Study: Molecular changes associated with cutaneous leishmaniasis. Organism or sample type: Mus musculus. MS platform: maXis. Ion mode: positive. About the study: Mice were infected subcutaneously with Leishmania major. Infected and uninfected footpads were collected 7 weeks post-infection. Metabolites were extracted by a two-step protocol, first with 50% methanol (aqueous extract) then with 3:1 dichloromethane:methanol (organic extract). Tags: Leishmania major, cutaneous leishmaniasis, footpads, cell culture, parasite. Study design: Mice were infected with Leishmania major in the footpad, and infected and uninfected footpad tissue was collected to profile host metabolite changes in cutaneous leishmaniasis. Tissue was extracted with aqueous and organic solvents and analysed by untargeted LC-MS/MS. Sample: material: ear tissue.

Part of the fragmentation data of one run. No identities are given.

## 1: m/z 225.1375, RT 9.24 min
FAINT (≤ 10 %):
167.083, 169.003, 185.111
MODERATE (10–30 %):
77.012, 96.093, 107.059, 114.954, 116.979, 124.093, 155.976, 225.140
INTENSE (> 30 %):
84.047, 125.075, 132.959

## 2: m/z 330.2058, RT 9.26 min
FAINT (≤ 10 %):
80.052, 84.046, 125.074, 166.117, 232.115, 240.270, 272.157
MODERATE (10–30 %):
107.062, 125.094, 149.074, 172.090, 189.119, 207.130, 230.143
INTENSE (> 30 %):
83.064, 124.091, 148.090, 165.117

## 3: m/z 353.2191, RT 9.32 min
FAINT (≤ 10 %):
137.076, 143.064, 146.983, 149.113, 206.015, 213.118, 214.099, 222.883
MODERATE (10–30 %):
83.063, 107.062, 144.072, 149.088, 172.089, 231.017, 254.146
INTENSE (> 30 %):
124.089, 148.089, 230.143

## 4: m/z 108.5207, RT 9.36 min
FAINT (≤ 10 %):
92.949, 98.952
MODERATE (10–30 %):
84.950, 87.006, 90.952, 96.013, 98.010, 102.961, 105.017, 107.017
INTENSE (> 30 %):
97.013, 106.019

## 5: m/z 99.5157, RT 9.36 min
FAINT (≤ 10 %):
89.010, 96.012, 96.058
MODERATE (10–30 %):
74.942, 88.008, 92.952, 98.011
INTENSE (> 30 %):
97.013

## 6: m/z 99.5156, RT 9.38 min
MODERATE (10–30 %):
74.940, 89.952
INTENSE (> 30 %):
75.948, 78.001, 80.974, 87.007, 88.008, 90.954, 91.950, 97.012, 98.009

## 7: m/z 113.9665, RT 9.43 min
FAINT (≤ 10 %):
74.940, 89.956, 92.952, 108.014
MODERATE (10–30 %):
91.005, 100.010, 100.946, 108.961
INTENSE (> 30 %):
90.951

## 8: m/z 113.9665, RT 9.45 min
FAINT (≤ 10 %):
89.952, 92.951, 100.008, 107.962
MODERATE (10–30 %):
91.005, 100.947
INTENSE (> 30 %):
90.951, 108.961

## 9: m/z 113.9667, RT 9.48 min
FAINT (≤ 10 %):
89.953, 91.005, 99.009, 113.968
MODERATE (10–30 %):
100.946
INTENSE (> 30 %):
90.951, 108.961

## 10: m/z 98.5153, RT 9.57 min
FAINT (≤ 10 %):
74.940, 74.958, 84.003, 88.957, 94.012, 95.015, 95.953
MODERATE (10–30 %):
93.012, 97.013
INTENSE (> 30 %):
87.007, 90.951, 96.013

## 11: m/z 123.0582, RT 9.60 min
FAINT (≤ 10 %):
81.940, 90.038, 96.043, 98.942, 106.032, 114.974, 117.938, 120.003, 120.970
MODERATE (10–30 %):
80.053, 123.058
INTENSE (> 30 %):
90.952, 99.952, 108.962, 117.963

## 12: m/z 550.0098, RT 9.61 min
MODERATE (10–30 %):
84.963, 100.947, 111.051, 116.025, 153.002, 245.942, 246.925, 258.968, 266.925
INTENSE (> 30 %):
74.936, 90.951, 95.012, 108.962, 115.965, 133.975, 247.935, 250.917, 265.950

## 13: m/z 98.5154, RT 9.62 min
FAINT (≤ 10 %):
74.939, 81.942, 84.004, 88.957, 97.011
MODERATE (10–30 %):
78.002
INTENSE (> 30 %):
87.008, 90.951, 96.013

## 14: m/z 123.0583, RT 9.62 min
FAINT (≤ 10 %):
80.048, 81.940, 83.061, 97.934, 105.922, 109.931, 116.974, 119.032
MODERATE (10–30 %):
96.050, 98.942, 108.962, 117.960
INTENSE (> 30 %):
90.951, 99.951, 123.057

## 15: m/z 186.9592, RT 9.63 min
MODERATE (10–30 %):
98.973, 107.063, 108.964, 109.972, 116.005, 117.951, 119.976, 125.960, 131.976, 135.949, 136.959, 140.949, 148.094, 163.963, 166.994
INTENSE (> 30 %):
90.951, 118.945, 118.970

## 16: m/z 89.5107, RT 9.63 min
MODERATE (10–30 %):
78.001
INTENSE (> 30 %):
84.009, 87.009

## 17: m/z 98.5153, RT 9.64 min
FAINT (≤ 10 %):
78.003, 84.007, 86.915, 93.010
INTENSE (> 30 %):
87.008, 90.951, 96.013

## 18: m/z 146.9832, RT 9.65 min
FAINT (≤ 10 %):
84.960, 86.095, 96.965, 118.945, 122.970, 124.015, 124.832, 125.021, 126.026, 133.962
MODERATE (10–30 %):
89.967, 90.947, 100.957, 122.020, 142.029
INTENSE (> 30 %):
123.968

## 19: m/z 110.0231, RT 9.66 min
FAINT (≤ 10 %):
78.002, 84.008, 86.008, 90.950, 97.015, 98.012, 99.950, 106.017
MODERATE (10–30 %):
105.016
INTENSE (> 30 %):
87.008, 96.013

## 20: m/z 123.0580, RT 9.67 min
FAINT (≤ 10 %):
80.928, 84.961, 95.088, 96.047, 98.944, 108.939, 109.949, 120.969
MODERATE (10–30 %):
80.054, 113.970, 120.001, 123.058
INTENSE (> 30 %):
90.951, 99.952, 100.947, 108.961, 117.962

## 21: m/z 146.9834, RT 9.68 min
FAINT (≤ 10 %):
105.956, 113.966, 116.019, 122.978, 136.952, 141.067
MODERATE (10–30 %):
111.966, 115.981, 131.980
INTENSE (> 30 %):
123.968, 130.971

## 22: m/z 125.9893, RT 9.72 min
FAINT (≤ 10 %):
83.064, 93.959, 101.953, 102.949, 115.947, 116.977
MODERATE (10–30 %):
102.973, 120.985
INTENSE (> 30 %):
84.963

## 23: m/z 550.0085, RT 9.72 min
MODERATE (10–30 %):
131.978, 160.932, 229.916, 234.966, 247.935, 250.911, 266.863, 266.926, 299.984, 464.165
INTENSE (> 30 %):
74.937, 90.950, 95.013, 115.963, 133.974, 151.981, 245.938, 526.996

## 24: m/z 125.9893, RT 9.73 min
FAINT (≤ 10 %):
84.047, 86.962, 93.026, 101.949, 107.065, 116.973, 119.985, 120.984
MODERATE (10–30 %):
102.975, 120.961
INTENSE (> 30 %):
84.962

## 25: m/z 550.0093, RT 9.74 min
MODERATE (10–30 %):
92.948, 95.012, 116.969, 185.953, 210.922, 232.919, 245.932, 250.915, 262.898, 265.943, 266.935, 299.925, 303.856, 321.932
INTENSE (> 30 %):
90.951, 115.963, 133.972, 247.934

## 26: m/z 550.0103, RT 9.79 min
MODERATE (10–30 %):
120.089, 126.971, 151.012, 220.889, 228.908, 247.937, 300.363, 319.933, 321.933, 353.291, 441.470, 526.982
INTENSE (> 30 %):
90.951, 95.013, 108.962, 115.964, 133.973, 151.983

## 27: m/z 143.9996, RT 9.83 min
FAINT (≤ 10 %):
82.018, 108.958
MODERATE (10–30 %):
74.958, 85.946, 116.973, 119.953, 137.957, 137.974, 138.955
INTENSE (> 30 %):
84.961, 102.973, 121.972

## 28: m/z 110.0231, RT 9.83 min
FAINT (≤ 10 %):
90.905, 97.015, 99.952
MODERATE (10–30 %):
84.006, 90.950, 105.016
INTENSE (> 30 %):
87.008, 96.013

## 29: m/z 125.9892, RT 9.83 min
FAINT (≤ 10 %):
84.018, 86.942, 93.958, 97.936, 102.944, 110.053, 116.974
MODERATE (10–30 %):
102.975, 120.982
INTENSE (> 30 %):
84.962

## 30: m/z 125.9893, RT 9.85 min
FAINT (≤ 10 %):
103.964, 106.950, 112.078, 116.974, 120.961
MODERATE (10–30 %):
120.988
INTENSE (> 30 %):
84.962, 102.973

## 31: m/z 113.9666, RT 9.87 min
MODERATE (10–30 %):
100.947
INTENSE (> 30 %):
90.951, 108.961

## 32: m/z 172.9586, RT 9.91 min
MODERATE (10–30 %):
84.963, 90.952, 92.061, 99.005, 105.965, 107.951, 117.951, 118.925, 118.942, 125.964, 130.971, 135.036, 149.938, 164.923
INTENSE (> 30 %):
89.943, 90.907, 131.932, 148.979

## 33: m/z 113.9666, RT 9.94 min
FAINT (≤ 10 %):
113.964
MODERATE (10–30 %):
100.947
INTENSE (> 30 %):
90.951, 108.961

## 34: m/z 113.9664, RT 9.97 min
FAINT (≤ 10 %):
113.965
MODERATE (10–30 %):
100.946
INTENSE (> 30 %):
90.951, 108.960

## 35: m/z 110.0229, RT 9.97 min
FAINT (≤ 10 %):
86.012, 86.939, 87.040, 88.957, 93.011, 96.871, 97.011, 98.952, 99.954, 104.985, 105.008, 106.965
MODERATE (10–30 %):
90.951
INTENSE (> 30 %):
87.007, 96.012

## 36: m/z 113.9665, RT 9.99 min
MODERATE (10–30 %):
100.947
INTENSE (> 30 %):
90.950, 108.961

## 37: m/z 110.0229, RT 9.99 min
FAINT (≤ 10 %):
78.001, 84.004, 86.010, 90.905, 104.019, 106.015
MODERATE (10–30 %):
90.950, 99.951, 105.016
INTENSE (> 30 %):
87.008, 96.013

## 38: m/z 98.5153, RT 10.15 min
FAINT (≤ 10 %):
88.956, 93.014
MODERATE (10–30 %):
84.006, 95.012
INTENSE (> 30 %):
87.008, 90.951, 96.012

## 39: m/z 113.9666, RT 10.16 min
FAINT (≤ 10 %):
91.951, 113.967
MODERATE (10–30 %):
100.946
INTENSE (> 30 %):
90.951, 108.961

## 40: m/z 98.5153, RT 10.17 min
FAINT (≤ 10 %):
80.977, 88.958, 93.011, 94.008
MODERATE (10–30 %):
79.998, 90.951
INTENSE (> 30 %):
87.007, 96.013

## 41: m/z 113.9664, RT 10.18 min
FAINT (≤ 10 %):
113.969
MODERATE (10–30 %):
100.946
INTENSE (> 30 %):
90.950, 108.960

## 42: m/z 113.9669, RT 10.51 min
FAINT (≤ 10 %):
95.024
MODERATE (10–30 %):
100.947
INTENSE (> 30 %):
90.950, 108.961

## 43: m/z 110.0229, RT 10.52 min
FAINT (≤ 10 %):
97.954
MODERATE (10–30 %):
90.949, 97.013, 107.017
INTENSE (> 30 %):
87.008, 96.013
